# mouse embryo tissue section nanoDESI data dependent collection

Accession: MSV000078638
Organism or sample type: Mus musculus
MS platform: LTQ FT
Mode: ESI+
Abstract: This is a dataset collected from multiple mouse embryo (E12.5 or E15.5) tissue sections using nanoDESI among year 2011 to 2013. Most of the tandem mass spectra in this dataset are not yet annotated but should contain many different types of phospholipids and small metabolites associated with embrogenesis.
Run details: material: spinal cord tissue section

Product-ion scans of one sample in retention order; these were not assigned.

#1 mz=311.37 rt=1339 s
128.874 (rel. int. 108), 151.156 (rel. int. 194), 165.116 (rel. int. 114), 170.042 (rel. int. 351), 184.987 (rel. int. 202), 194.012 (rel. int. 126), 195.186 (rel. int. 197), 211.175 (rel. int. 191), 221.987 (rel. int. 241), 235.004 (rel. int. 388), 237.953 (rel. int. 295), 244.051 (rel. int. 312), 251.318 (rel. int. 309), 253.107 (rel. int. 254), 254.977 (rel. int. 109), 269.299 (rel. int. 258), 270.020 (rel. int. 153), 280.232 (rel. int. 665), 292.266 (rel. int. 625), 293.209 (rel. int. 536), 294.277 (rel. int. 999), 295.018 (rel. int. 165)

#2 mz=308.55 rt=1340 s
116.951 (rel. int. 111), 137.045 (rel. int. 94), 138.080 (rel. int. 306), 148.935 (rel. int. 40), 173.136 (rel. int. 122), 175.172 (rel. int. 123), 191.091 (rel. int. 53), 191.954 (rel. int. 86), 219.005 (rel. int. 107), 219.951 (rel. int. 79), 225.117 (rel. int. 74), 233.054 (rel. int. 214), 235.237 (rel. int. 149), 239.190 (rel. int. 108), 255.251 (rel. int. 55), 262.219 (rel. int. 912), 263.237 (rel. int. 280), 264.233 (rel. int. 105), 280.146 (rel. int. 999), 281.281 (rel. int. 40), 291.114 (rel. int. 369), 291.773 (rel. int. 102)

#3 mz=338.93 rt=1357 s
164.118 (rel. int. 109), 186.966 (rel. int. 170), 234.156 (rel. int. 86), 242.905 (rel. int. 130), 250.109 (rel. int. 83), 252.106 (rel. int. 104), 257.947 (rel. int. 120), 262.987 (rel. int. 101), 267.178 (rel. int. 159), 278.070 (rel. int. 88), 279.130 (rel. int. 103), 280.092 (rel. int. 83), 281.166 (rel. int. 113), 291.942 (rel. int. 277), 293.149 (rel. int. 188), 294.077 (rel. int. 218), 295.221 (rel. int. 220), 308.308 (rel. int. 121), 312.055 (rel. int. 153), 320.085 (rel. int. 999), 321.169 (rel. int. 298), 321.975 (rel. int. 125)

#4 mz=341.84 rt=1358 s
99.927 (rel. int. 89), 117.004 (rel. int. 246), 123.049 (rel. int. 98), 131.121 (rel. int. 72), 173.168 (rel. int. 146), 175.069 (rel. int. 49), 202.217 (rel. int. 136), 211.992 (rel. int. 43), 228.888 (rel. int. 162), 231.113 (rel. int. 57), 245.307 (rel. int. 34), 249.042 (rel. int. 75), 260.918 (rel. int. 36), 269.751 (rel. int. 141), 281.258 (rel. int. 43), 323.074 (rel. int. 325), 325.059 (rel. int. 999), 326.032 (rel. int. 107), 327.266 (rel. int. 211)

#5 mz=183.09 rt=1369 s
105.038 (rel. int. 142), 126.903 (rel. int. 196), 154.992 (rel. int. 999), 164.948 (rel. int. 243)

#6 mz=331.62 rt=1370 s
98.924 (rel. int. 67), 163.204 (rel. int. 366), 171.026 (rel. int. 451), 175.096 (rel. int. 103), 217.128 (rel. int. 76), 253.027 (rel. int. 999), 255.041 (rel. int. 413), 256.203 (rel. int. 102), 271.316 (rel. int. 133), 272.244 (rel. int. 131), 275.089 (rel. int. 254), 287.002 (rel. int. 72), 290.139 (rel. int. 108)

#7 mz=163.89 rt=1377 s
62.955 (rel. int. 163), 90.926 (rel. int. 999), 101.973 (rel. int. 253), 105.121 (rel. int. 88), 107.116 (rel. int. 52), 120.076 (rel. int. 592), 121.055 (rel. int. 293), 133.056 (rel. int. 44), 145.040 (rel. int. 166)

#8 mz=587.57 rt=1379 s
305.164 (rel. int. 341), 462.113 (rel. int. 298), 463.325 (rel. int. 324), 499.103 (rel. int. 238), 515.192 (rel. int. 255), 519.182 (rel. int. 362), 525.194 (rel. int. 260), 527.107 (rel. int. 712), 528.130 (rel. int. 887), 529.115 (rel. int. 264), 540.510 (rel. int. 480), 541.279 (rel. int. 836), 542.247 (rel. int. 383), 543.116 (rel. int. 452), 544.103 (rel. int. 297), 555.161 (rel. int. 273), 558.177 (rel. int. 364), 559.113 (rel. int. 323), 560.102 (rel. int. 240), 568.485 (rel. int. 934), 569.294 (rel. int. 999), 570.203 (rel. int. 551)

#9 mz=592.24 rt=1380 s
444.990 (rel. int. 172), 467.215 (rel. int. 169), 472.915 (rel. int. 212), 480.063 (rel. int. 217), 515.408 (rel. int. 210), 517.216 (rel. int. 150), 519.285 (rel. int. 157), 523.045 (rel. int. 183), 531.622 (rel. int. 405), 532.323 (rel. int. 330), 533.219 (rel. int. 307), 535.191 (rel. int. 181), 545.229 (rel. int. 560), 546.365 (rel. int. 304), 547.014 (rel. int. 157), 547.900 (rel. int. 233), 559.439 (rel. int. 333), 563.205 (rel. int. 539), 564.329 (rel. int. 197), 573.310 (rel. int. 999), 574.205 (rel. int. 380), 575.271 (rel. int. 239)

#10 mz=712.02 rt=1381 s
429.375 (rel. int. 370), 585.054 (rel. int. 351), 626.125 (rel. int. 382), 642.015 (rel. int. 488), 642.987 (rel. int. 698), 644.124 (rel. int. 357), 651.297 (rel. int. 659), 652.240 (rel. int. 999), 653.346 (rel. int. 673), 665.079 (rel. int. 396), 665.898 (rel. int. 781), 666.945 (rel. int. 420), 667.794 (rel. int. 447), 668.508 (rel. int. 393), 678.728 (rel. int. 613), 679.583 (rel. int. 682), 682.407 (rel. int. 669), 683.576 (rel. int. 366), 692.422 (rel. int. 526), 693.339 (rel. int. 866), 694.189 (rel. int. 933), 695.230 (rel. int. 377)

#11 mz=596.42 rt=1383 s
277.108 (rel. int. 999), 278.160 (rel. int. 99), 314.053 (rel. int. 113), 326.148 (rel. int. 115), 346.216 (rel. int. 219), 358.150 (rel. int. 171), 413.231 (rel. int. 424), 414.481 (rel. int. 105), 435.311 (rel. int. 93), 438.453 (rel. int. 115), 471.081 (rel. int. 393), 472.212 (rel. int. 95), 523.298 (rel. int. 95), 535.069 (rel. int. 98), 536.398 (rel. int. 145), 550.144 (rel. int. 155), 551.261 (rel. int. 219), 564.773 (rel. int. 114), 567.294 (rel. int. 96), 568.240 (rel. int. 137), 577.240 (rel. int. 173), 578.243 (rel. int. 147)

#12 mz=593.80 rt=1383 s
186.028 (rel. int. 305), 199.108 (rel. int. 114), 231.770 (rel. int. 191), 334.026 (rel. int. 146), 335.209 (rel. int. 131), 355.183 (rel. int. 999), 371.166 (rel. int. 340), 406.459 (rel. int. 192), 407.073 (rel. int. 115), 415.152 (rel. int. 93), 436.169 (rel. int. 100), 495.898 (rel. int. 142), 505.038 (rel. int. 120), 520.529 (rel. int. 170), 525.739 (rel. int. 107), 532.941 (rel. int. 123), 535.258 (rel. int. 112), 546.996 (rel. int. 119), 566.403 (rel. int. 106), 569.033 (rel. int. 292), 576.154 (rel. int. 115), 576.888 (rel. int. 124)

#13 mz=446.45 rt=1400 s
342.161 (rel. int. 99), 343.147 (rel. int. 105), 429.006 (rel. int. 999), 429.958 (rel. int. 769), 431.110 (rel. int. 384)

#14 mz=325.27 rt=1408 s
95.029 (rel. int. 44), 121.864 (rel. int. 117), 132.829 (rel. int. 80), 170.929 (rel. int. 107), 201.084 (rel. int. 206), 244.209 (rel. int. 81), 253.307 (rel. int. 178), 266.260 (rel. int. 377), 269.081 (rel. int. 86), 279.200 (rel. int. 169), 281.229 (rel. int. 111), 283.126 (rel. int. 67), 307.354 (rel. int. 999), 309.125 (rel. int. 106)

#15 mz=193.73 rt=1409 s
59.056 (rel. int. 31), 68.919 (rel. int. 199), 86.907 (rel. int. 34), 105.090 (rel. int. 148), 109.065 (rel. int. 56), 111.121 (rel. int. 38), 117.072 (rel. int. 192), 119.062 (rel. int. 48), 123.093 (rel. int. 114), 133.135 (rel. int. 179), 135.029 (rel. int. 206), 137.088 (rel. int. 158), 147.146 (rel. int. 46), 151.119 (rel. int. 65), 166.077 (rel. int. 100), 175.185 (rel. int. 999), 177.144 (rel. int. 152)

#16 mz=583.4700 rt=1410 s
261.063 (rel. int. 230), 262.135 (rel. int. 232), 332.296 (rel. int. 205), 345.146 (rel. int. 217), 415.229 (rel. int. 301), 456.667 (rel. int. 307), 469.858 (rel. int. 259), 481.402 (rel. int. 215), 514.336 (rel. int. 254), 516.063 (rel. int. 227), 522.375 (rel. int. 252), 523.183 (rel. int. 401), 525.355 (rel. int. 435), 536.335 (rel. int. 352), 537.306 (rel. int. 372), 538.353 (rel. int. 448), 539.451 (rel. int. 196), 551.942 (rel. int. 281), 554.257 (rel. int. 313), 564.428 (rel. int. 622), 565.327 (rel. int. 999), 566.190 (rel. int. 427)

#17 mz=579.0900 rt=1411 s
261.050 (rel. int. 271), 296.239 (rel. int. 252), 323.293 (rel. int. 632), 342.102 (rel. int. 418), 357.779 (rel. int. 240), 388.999 (rel. int. 266), 420.974 (rel. int. 417), 466.154 (rel. int. 260), 467.729 (rel. int. 362), 481.250 (rel. int. 289), 492.681 (rel. int. 311), 503.241 (rel. int. 295), 505.337 (rel. int. 252), 506.468 (rel. int. 369), 509.855 (rel. int. 264), 532.507 (rel. int. 300), 534.276 (rel. int. 999), 535.406 (rel. int. 862), 546.307 (rel. int. 313), 549.315 (rel. int. 239), 560.528 (rel. int. 519), 561.333 (rel. int. 680)

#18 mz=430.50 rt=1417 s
305.095 (rel. int. 61), 326.130 (rel. int. 129), 358.273 (rel. int. 33), 402.106 (rel. int. 999), 403.145 (rel. int. 189)

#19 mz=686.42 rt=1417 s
389.322 (rel. int. 233), 403.384 (rel. int. 466), 404.145 (rel. int. 237), 414.380 (rel. int. 295), 437.342 (rel. int. 818), 538.381 (rel. int. 370), 560.302 (rel. int. 890), 611.574 (rel. int. 265), 613.902 (rel. int. 219), 626.476 (rel. int. 273), 627.484 (rel. int. 860), 641.386 (rel. int. 606), 653.281 (rel. int. 275), 654.467 (rel. int. 274), 655.307 (rel. int. 999), 656.471 (rel. int. 300), 657.370 (rel. int. 539), 658.720 (rel. int. 219), 666.984 (rel. int. 364), 667.666 (rel. int. 539), 668.384 (rel. int. 230), 669.552 (rel. int. 444)

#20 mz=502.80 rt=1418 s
305.114 (rel. int. 136), 334.218 (rel. int. 124), 356.270 (rel. int. 131), 367.236 (rel. int. 122), 376.715 (rel. int. 248), 398.157 (rel. int. 198), 418.455 (rel. int. 125), 429.310 (rel. int. 306), 430.266 (rel. int. 192), 431.375 (rel. int. 196), 443.312 (rel. int. 334), 444.262 (rel. int. 164), 445.365 (rel. int. 124), 456.287 (rel. int. 215), 457.396 (rel. int. 144), 458.113 (rel. int. 269), 459.362 (rel. int. 178), 470.336 (rel. int. 133), 474.304 (rel. int. 999), 475.395 (rel. int. 411), 483.468 (rel. int. 173), 485.534 (rel. int. 398)

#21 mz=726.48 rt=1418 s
373.125 (rel. int. 92), 387.136 (rel. int. 66), 430.147 (rel. int. 112), 433.106 (rel. int. 109), 477.315 (rel. int. 96), 555.411 (rel. int. 71), 563.262 (rel. int. 93), 601.436 (rel. int. 103), 602.386 (rel. int. 125), 607.338 (rel. int. 100), 609.164 (rel. int. 145), 623.362 (rel. int. 368), 653.188 (rel. int. 492), 655.398 (rel. int. 164), 666.828 (rel. int. 106), 667.879 (rel. int. 67), 693.274 (rel. int. 125), 698.295 (rel. int. 98), 699.390 (rel. int. 999), 707.635 (rel. int. 91), 708.891 (rel. int. 106), 724.949 (rel. int. 72)

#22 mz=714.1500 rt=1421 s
405.218 (rel. int. 340), 406.238 (rel. int. 189), 430.231 (rel. int. 719), 431.382 (rel. int. 999), 623.197 (rel. int. 180), 644.892 (rel. int. 154), 646.473 (rel. int. 176), 653.261 (rel. int. 356), 655.354 (rel. int. 921), 666.249 (rel. int. 159), 668.208 (rel. int. 165), 672.177 (rel. int. 204), 676.196 (rel. int. 193), 682.790 (rel. int. 249), 685.658 (rel. int. 235), 687.476 (rel. int. 172), 688.259 (rel. int. 161), 694.307 (rel. int. 222), 695.438 (rel. int. 333), 696.421 (rel. int. 469), 697.501 (rel. int. 280), 702.796 (rel. int. 290)

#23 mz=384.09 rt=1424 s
288.729 (rel. int. 59), 297.039 (rel. int. 303), 320.984 (rel. int. 125), 347.351 (rel. int. 39), 348.878 (rel. int. 211), 365.445 (rel. int. 110), 366.674 (rel. int. 213), 367.280 (rel. int. 999)

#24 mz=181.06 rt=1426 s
105.032 (rel. int. 289), 106.071 (rel. int. 57), 107.059 (rel. int. 85), 122.971 (rel. int. 234), 135.083 (rel. int. 74), 138.985 (rel. int. 50), 145.044 (rel. int. 39), 162.087 (rel. int. 106), 163.083 (rel. int. 999), 164.110 (rel. int. 93)

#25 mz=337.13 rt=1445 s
104.914 (rel. int. 115), 164.071 (rel. int. 152), 186.906 (rel. int. 141), 215.156 (rel. int. 154), 223.125 (rel. int. 190), 246.056 (rel. int. 277), 247.125 (rel. int. 143), 248.102 (rel. int. 127), 249.153 (rel. int. 120), 260.256 (rel. int. 233), 268.124 (rel. int. 522), 274.771 (rel. int. 169), 277.243 (rel. int. 196), 279.183 (rel. int. 480), 293.048 (rel. int. 266), 304.153 (rel. int. 329), 306.319 (rel. int. 211), 307.891 (rel. int. 155), 309.122 (rel. int. 417), 310.211 (rel. int. 170), 319.275 (rel. int. 999), 320.222 (rel. int. 966)

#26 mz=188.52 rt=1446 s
98.908 (rel. int. 46), 118.997 (rel. int. 44), 127.042 (rel. int. 57), 128.027 (rel. int. 40), 142.044 (rel. int. 61), 143.109 (rel. int. 75), 145.033 (rel. int. 91), 147.130 (rel. int. 111), 153.040 (rel. int. 57), 161.201 (rel. int. 46), 170.073 (rel. int. 143), 171.132 (rel. int. 999)

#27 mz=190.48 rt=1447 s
60.064 (rel. int. 37), 99.986 (rel. int. 220), 108.044 (rel. int. 32), 116.130 (rel. int. 111), 119.912 (rel. int. 68), 121.087 (rel. int. 57), 122.917 (rel. int. 284), 127.137 (rel. int. 259), 131.011 (rel. int. 910), 133.015 (rel. int. 332), 148.074 (rel. int. 76), 149.118 (rel. int. 195), 158.081 (rel. int. 74), 161.149 (rel. int. 43), 163.144 (rel. int. 140), 172.154 (rel. int. 320), 172.965 (rel. int. 999), 176.136 (rel. int. 97)

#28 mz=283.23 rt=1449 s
98.008 (rel. int. 35), 126.104 (rel. int. 73), 158.039 (rel. int. 749), 207.075 (rel. int. 103), 209.032 (rel. int. 339), 223.178 (rel. int. 45), 237.007 (rel. int. 999), 251.037 (rel. int. 361), 253.105 (rel. int. 472), 255.175 (rel. int. 344), 265.190 (rel. int. 78)

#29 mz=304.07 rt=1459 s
199.123 (rel. int. 83), 229.142 (rel. int. 49), 249.314 (rel. int. 51), 285.271 (rel. int. 146), 286.352 (rel. int. 285), 287.075 (rel. int. 999)

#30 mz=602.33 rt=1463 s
446.200 (rel. int. 221), 476.189 (rel. int. 219), 477.262 (rel. int. 271), 498.228 (rel. int. 243), 518.016 (rel. int. 246), 528.157 (rel. int. 306), 530.303 (rel. int. 243), 534.016 (rel. int. 280), 534.940 (rel. int. 229), 542.069 (rel. int. 330), 543.162 (rel. int. 680), 544.114 (rel. int. 360), 555.218 (rel. int. 358), 556.157 (rel. int. 257), 557.095 (rel. int. 658), 558.171 (rel. int. 505), 572.550 (rel. int. 219), 573.347 (rel. int. 486), 574.300 (rel. int. 349), 583.078 (rel. int. 439), 584.106 (rel. int. 999), 585.198 (rel. int. 571)
